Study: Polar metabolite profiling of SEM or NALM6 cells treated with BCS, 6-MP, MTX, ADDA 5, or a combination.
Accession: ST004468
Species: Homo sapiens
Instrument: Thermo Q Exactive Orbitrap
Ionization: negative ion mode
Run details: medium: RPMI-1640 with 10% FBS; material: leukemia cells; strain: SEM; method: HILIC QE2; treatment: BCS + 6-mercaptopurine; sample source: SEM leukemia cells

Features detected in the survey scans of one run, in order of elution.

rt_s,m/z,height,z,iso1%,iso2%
405,111.010,2.0e6,-,-,-
405,99.009,2.0e6,-,-,-
405,233.031,1.7e6,-,-,-
405,89.024,1.7e6,-,-,-
405,272.002,1.2e6,-,-,-
405,87.009,1.2e6,-,-,-
405,145.016,9.1e5,-,-,-
405,226.997,6.9e5,-,-,-
405,136.042,6.8e5,-,-,-
405,190.037,6.1e5,-,-,-
405,101.025,5.5e5,-,-,-
405,105.020,4.7e5,-,-,-
405,383.047,4.7e5,-,-,-
405,135.031,4.4e5,-,-,-
405,75.009,4.1e5,-,-,-
405,91.030,3.8e5,-,-,-
405,209.031,3.5e5,-,-,-
405,213.982,3.4e5,-,-,-
405,110.026,3.1e5,-,-,-
405,122.026,2.9e5,-,-,-
405,121.031,2.5e5,-,-,-
405,193.009,2.3e5,-,-,-
405,137.037,2.1e5,-,-,-
405,115.005,1.9e5,-,-,-
405,127.005,1.7e5,-,-,-
405,178.993,1.7e5,-,-,-
405,183.988,1.7e5,-,-,-
406,106.042,1.9e6,-,-,-
406,246.024,1.1e6,-,-,-
406,83.025,6.7e5,-,-,-
409,124.000,2.3e6,-,-,-
409,394.945,1.7e6,-,-,-
409,246.023,1.6e6,1,17,-
409,409.043,1.5e6,-,-,-
409,198.991,1.5e6,-,-,-
409,586.993,1.2e6,-,-,-
409,390.037,9.1e5,-,-,-
409,379.979,8.4e5,-,-,-
409,382.966,7.4e5,-,-,-
409,261.010,6.5e5,-,-,-
409,316.040,5.3e5,-,-,-
409,363.037,4.1e5,-,-,-
409,337.013,3.7e5,-,-,-
409,594.980,3.4e5,-,-,-
409,289.037,3.4e5,-,-,-
409,408.047,3.3e5,-,-,-
409,323.062,2.7e5,-,-,-
409,553.004,2.6e5,-,-,-
409,458.903,2.4e5,-,-,-
409,233.016,2.4e5,-,-,-
409,390.050,2.3e5,-,-,-
409,373.022,2.3e5,-,-,-
409,280.057,2.3e5,-,-,-
409,295.885,2.3e5,-,-,-
409,243.990,2.2e5,-,-,-
409,244.008,1.8e5,-,-,-
409,288.034,1.7e5,-,-,-
409,407.028,1.7e5,-,-,-
409,297.883,1.7e5,-,-,-
411,232.974,1.8e6,-,-,-
411,274.000,1.6e6,-,-,-
411,261.981,1.5e6,-,-,-
411,277.944,1.4e6,-,-,-
411,245.982,1.1e6,-,-,-
411,641.946,9.9e5,1,25,-
411,233.982,9.5e5,-,-,-
411,242.982,9.5e5,-,-,-
411,227.006,8.7e5,-,-,-
411,426.938,8.3e5,1,14,11
411,625.951,5.9e5,1,26,16
411,230.982,5.4e5,-,-,-
411,228.979,4.8e5,-,-,-
411,395.174,4.6e5,1,18,-
411,410.960,4.6e5,-,-,-
411,321.985,3.9e5,-,-,-
411,321.001,3.5e5,-,-,-
411,330.047,3.4e5,-,-,-
411,261.949,3.1e5,-,-,-
411,394.751,2.8e5,-,-,-
411,261.966,2.7e5,-,-,-
411,241.021,2.0e5,-,-,-
411,279.939,1.9e5,-,-,-
411,332.063,1.7e5,-,-,-
411,365.976,1.7e5,-,-,-
412,350.976,1.1e6,-,-,-
412,492.932,6.3e5,-,-,-
412,301.012,2.3e5,-,-,-
415,233.031,1.1e6,-,-,-
415,136.042,7.0e5,-,-,-
415,272.002,6.8e5,1,14,62
415,112.990,5.5e5,-,-,-
415,75.009,5.1e5,-,-,-
415,177.042,4.9e5,-,-,-
415,226.997,3.6e5,-,-,-
415,110.026,3.5e5,-,-,-
415,88.004,2.1e5,-,-,-
415,74.025,1.8e5,-,-,-
415,207.052,1.7e5,-,-,-
416,335.017,2.7e6,1,14,8
416,276.017,2.5e6,-,-,-
416,555.022,1.4e6,-,-,-
416,351.012,1.2e6,1,16,10
416,260.993,1.1e6,-,-,-
416,367.007,7.7e5,-,-,-
416,586.994,6.7e5,1,25,-
416,382.966,5.4e5,-,-,-
416,379.979,5.3e5,-,-,-
416,380.986,5.0e5,1,17,-
416,537.010,5.0e5,1,24,-
416,390.037,3.6e5,-,-,-
416,270.043,2.8e5,-,-,-
416,366.987,2.5e5,-,-,-
416,383.047,2.4e5,-,-,-
416,553.004,2.0e5,-,-,-
416,593.979,1.8e5,-,-,-
417,181.993,2.1e6,-,-,-
417,147.031,2.1e6,-,-,-
417,111.010,1.3e6,-,-,-
417,99.009,1.2e6,-,-,-
417,106.042,1.0e6,1,4,-
417,143.000,1.0e6,-,-,-
417,87.009,9.4e5,-,-,-
417,277.944,6.9e5,-,-,-
417,273.977,6.5e5,-,-,-
417,255.233,6.5e5,1,19,-
417,145.016,6.0e5,-,-,-
417,109.042,6.0e5,-,-,-
417,303.974,5.7e5,1,13,-
417,101.025,5.6e5,-,-,-
417,83.025,5.1e5,-,-,-
417,275.980,5.1e5,-,-,-
417,641.946,4.8e5,-,-,-
417,85.030,4.8e5,-,-,-
417,190.037,4.6e5,-,-,-
417,105.020,4.4e5,-,-,-
417,625.951,3.5e5,1,28,-
417,410.960,3.1e5,-,-,-
417,232.974,3.1e5,-,-,-
417,71.014,2.9e5,-,-,-
417,261.981,2.8e5,-,-,-
417,102.020,2.7e5,-,-,-
417,117.021,2.7e5,-,-,-
417,83.014,2.7e5,-,-,-
417,98.025,2.6e5,-,-,-
417,163.026,2.4e5,-,-,-
417,148.053,2.4e5,-,-,-
417,233.982,2.3e5,-,-,-
417,193.009,2.1e5,-,-,-
417,309.985,2.1e5,-,-,-
417,242.982,2.1e5,-,-,-
417,91.030,2.0e5,-,-,-
417,130.016,2.0e5,-,-,-
417,130.089,1.8e5,-,-,-
417,145.053,1.8e5,-,-,-
417,171.069,1.8e5,-,-,-
417,166.016,1.7e5,-,-,-
417,107.037,1.7e5,-,-,-
417,136.053,1.7e5,-,-,-
417,124.053,1.7e5,-,-,-
418,132.058,3.4e5,-,-,-
418,120.058,1.9e5,-,-,-
418,131.038,1.7e5,-,-,-
421,335.017,2.4e6,-,-,-
421,276.988,1.6e6,-,-,-
421,269.039,1.6e6,1,14,-
421,260.993,1.2e6,1,16,-
421,351.012,1.1e6,-,-,-
421,382.966,8.3e5,-,-,-
421,246.023,7.6e5,-,-,-
421,426.938,5.5e5,-,-,-
421,261.010,3.1e5,-,-,-
421,295.885,2.5e5,-,-,-
421,556.024,2.0e5,-,-,-
421,384.975,1.8e5,-,-,-
422,245.972,5.3e5,-,-,-
422,303.975,4.8e5,-,-,-
422,275.980,3.8e5,-,-,-
422,274.000,3.1e5,-,-,-
422,261.981,3.0e5,-,-,-
422,277.944,2.9e5,-,-,-
422,366.987,2.2e5,-,-,-
422,641.946,1.7e5,-,-,-
423,229.987,2.3e6,1,11,9
423,228.013,1.3e6,-,-,-
423,273.977,4.3e5,1,25,-
423,232.974,2.1e5,-,-,-
423,233.982,1.9e5,-,-,-
423,139.991,1.8e5,-,-,-
423,245.982,1.7e5,-,-,-
423,242.982,1.7e5,-,-,-
424,233.031,1.3e6,1,8,-
424,145.016,1.2e6,-,-,-
424,355.052,6.5e5,-,-,-
424,112.990,5.5e5,-,-,-
424,383.047,5.1e5,-,-,-
424,380.986,4.2e5,-,-,-
424,272.002,3.3e5,-,-,-
426,276.987,1.9e6,-,-,-
426,792.939,8.1e5,-,-,-
429,110.026,3.1e5,-,-,-
429,74.025,1.8e5,-,-,-
429,166.016,1.7e5,-,-,-
430,276.987,1.7e6,1,10,8
430,143.000,1.1e6,1,5,-
430,245.016,1.1e6,-,-,-
430,245.972,8.5e5,-,-,-
430,116.073,7.8e5,-,-,-
430,122.087,7.0e5,-,-,-
430,269.039,5.9e5,-,-,-
430,106.042,5.8e5,-,-,-
430,394.938,5.7e5,1,16,-
430,105.020,5.5e5,-,-,-
430,426.938,4.5e5,1,23,-
430,83.025,3.8e5,-,-,-
430,201.026,3.5e5,-,-,-
430,416.947,2.8e5,1,15,-
430,261.981,2.3e5,-,-,-
430,625.951,2.3e5,-,-,-
430,309.985,2.2e5,-,-,-
430,246.024,2.0e5,-,-,-
431,355.052,1.0e6,1,12,-
431,337.042,3.9e5,-,-,-
431,307.048,2.0e5,-,-,-
432,75.009,2.7e6,-,-,-
432,163.026,2.1e6,-,-,-
432,89.024,7.7e5,-,-,-
432,365.036,4.9e5,-,-,-
432,177.042,4.3e5,-,-,-
432,88.004,1.9e5,-,-,-
433,229.987,1.3e6,-,-,-
433,303.975,5.1e5,-,-,-
433,273.977,4.9e5,-,-,-
433,275.980,4.4e5,-,-,-
433,350.976,3.6e5,1,12,-
433,277.944,2.7e5,-,-,-
434,363.038,2.2e6,1,13,-
434,247.027,1.2e6,1,5,-
434,382.965,1.2e6,1,15,10
434,493.064,6.7e5,1,18,-
434,362.042,5.6e5,-,-,-
434,335.043,5.4e5,-,-,-
434,291.053,4.1e5,-,-,-
434,378.988,4.1e5,-,-,-
434,555.021,4.1e5,1,26,55
434,465.070,3.4e5,-,-,-
434,246.031,3.3e5,-,-,-
434,291.036,2.9e5,-,-,-
434,393.049,2.6e5,-,-,-
434,407.064,2.4e5,-,-,-
434,322.997,2.4e5,-,-,-
434,377.053,2.3e5,-,-,-
434,319.048,1.9e5,-,-,-
434,492.067,1.9e5,-,-,-
434,373.022,1.7e5,-,-,-
435,774.964,3.1e5,-,-,-
435,269.078,2.6e5,-,-,-
435,505.002,2.3e5,-,-,-
435,730.993,2.1e5,-,-,-
435,571.016,1.9e5,-,-,-
436,121.001,2.6e6,-,-,-
436,323.062,1.6e6,1,12,-
436,165.998,1.5e6,-,-,-
436,155.001,1.4e6,-,-,-
436,165.068,1.1e6,-,-,-
436,153.021,9.9e5,-,-,-
436,291.008,9.3e5,-,-,-
436,153.068,7.3e5,-,-,-
436,377.033,7.0e5,1,12,-
436,287.041,5.9e5,1,11,-
436,247.046,5.6e5,-,-,-
436,452.041,5.5e5,1,18,-
436,256.047,5.1e5,1,13,-
436,217.036,4.9e5,-,-,-
436,135.058,4.7e5,-,-,-
436,203.038,4.5e5,-,-,-
436,439.046,3.6e5,1,20,-
436,125.026,3.1e5,-,-,-
436,313.104,2.9e5,-,-,-
436,133.042,2.7e5,-,-,-
436,359.110,2.0e5,-,-,-
436,284.041,1.7e5,-,-,-
437,335.062,2.1e6,-,-,-
437,333.047,4.4e5,-,-,-
437,593.960,3.3e5,1,31,-
437,381.970,2.2e5,-,-,-
437,305.071,1.9e5,-,-,-
438,141.021,1.8e6,1,5,-
438,159.012,1.4e6,-,-,-
438,158.015,3.2e5,-,-,-
438,364.972,3.2e5,-,-,-
438,235.046,2.7e5,-,-,-
438,203.021,2.6e5,-,-,-
438,124.005,2.6e5,-,-,-
439,321.001,2.6e6,-,-,-
439,289.057,2.3e5,-,-,-
439,292.011,2.1e5,-,-,-
439,288.975,1.8e5,-,-,-
439,169.015,1.7e5,-,-,-
441,111.010,2.8e6,1,5,-
441,172.026,2.8e6,-,-,-
441,431.095,2.6e6,-,-,-
441,276.988,2.1e6,-,-,-
441,304.068,2.0e6,-,-,-
441,260.993,2.0e6,-,-,-
441,110.992,1.9e6,-,-,-
441,89.024,1.8e6,-,-,-
441,119.036,1.8e6,-,-,-
441,273.976,1.8e6,-,-,-
441,275.980,1.7e6,-,-,-
441,241.021,1.7e6,-,-,-
441,128.037,1.6e6,-,-,-
441,161.010,1.4e6,-,-,-
441,231.051,1.4e6,1,14,-
441,303.975,1.4e6,-,-,-
441,228.013,1.3e6,-,-,-
441,175.026,1.3e6,-,-,-
441,233.031,1.3e6,1,13,-
441,245.972,1.3e6,-,-,-
441,152.997,1.2e6,-,-,-
441,142.016,1.0e6,-,-,-
441,150.003,1.0e6,-,-,-
441,157.027,1.0e6,-,-,-
441,518.963,1.0e6,1,21,23
441,255.233,1.0e6,-,-,-
441,113.037,9.4e5,-,-,-
441,83.014,9.2e5,-,-,-
441,275.021,8.8e5,-,-,-
441,151.053,8.2e5,-,-,-
441,232.974,8.1e5,-,-,-
441,200.018,7.8e5,-,-,-
441,123.058,7.6e5,-,-,-
441,213.993,7.5e5,-,-,-
441,275.041,7.3e5,-,-,-
441,127.005,7.2e5,-,-,-
441,140.000,6.9e5,-,-,-
441,137.037,6.6e5,-,-,-
441,233.982,6.4e5,-,-,-
441,123.016,6.1e5,-,-,-
441,385.089,5.9e5,-,-,-
441,242.982,5.8e5,-,-,-
441,342.094,5.4e5,-,-,-
441,245.982,5.4e5,-,-,-
441,120.071,5.4e5,-,-,-
441,155.048,5.3e5,-,-,-
441,171.042,5.2e5,-,-,-
441,146.047,5.2e5,-,-,-
441,174.042,5.0e5,-,-,-
441,121.042,4.8e5,-,-,-
441,207.052,4.7e5,-,-,-
441,197.031,4.6e5,-,-,-
441,302.052,4.5e5,-,-,-
441,303.084,4.5e5,-,-,-
441,187.026,4.4e5,-,-,-
441,255.063,4.3e5,-,-,-
441,273.073,4.2e5,-,-,-
441,201.982,4.1e5,-,-,-
441,192.052,4.0e5,-,-,-
441,277.944,3.9e5,-,-,-
441,361.022,3.9e5,-,-,-
441,317.052,3.8e5,-,-,-
441,183.078,3.5e5,-,-,-
441,201.053,3.5e5,-,-,-
441,187.099,3.4e5,-,-,-
441,169.063,3.4e5,-,-,-
441,157.125,3.3e5,-,-,-
441,151.982,3.2e5,-,-,-
441,140.037,3.1e5,-,-,-
441,336.066,3.1e5,-,-,-
441,410.960,3.1e5,-,-,-
441,334.990,3.1e5,-,-,-
441,413.084,3.1e5,-,-,-
441,185.970,3.0e5,-,-,-
441,124.996,3.0e5,-,-,-
441,199.026,2.9e5,-,-,-
441,154.982,2.8e5,-,-,-
441,320.062,2.8e5,-,-,-
441,209.031,2.7e5,-,-,-
441,244.008,2.7e5,-,-,-
441,245.031,2.5e5,-,-,-
441,201.089,2.5e5,-,-,-
441,148.995,2.5e5,-,-,-
441,215.068,2.5e5,-,-,-
441,135.988,2.5e5,-,-,-
441,278.983,2.4e5,-,-,-
441,125.037,2.3e5,-,-,-
441,227.068,2.2e5,-,-,-
441,390.049,2.2e5,-,-,-
441,204.052,2.2e5,-,-,-
441,149.037,2.2e5,-,-,-
441,122.008,2.0e5,-,-,-
441,189.041,2.0e5,-,-,-
441,166.016,2.0e5,-,-,-
441,150.069,2.0e5,-,-,-
441,271.057,2.0e5,-,-,-
441,292.068,1.9e5,-,-,-
441,159.031,1.9e5,-,-,-
441,179.047,1.9e5,-,-,-
441,183.014,1.8e5,-,-,-
441,301.068,1.8e5,-,-,-
441,257.031,1.7e5,-,-,-
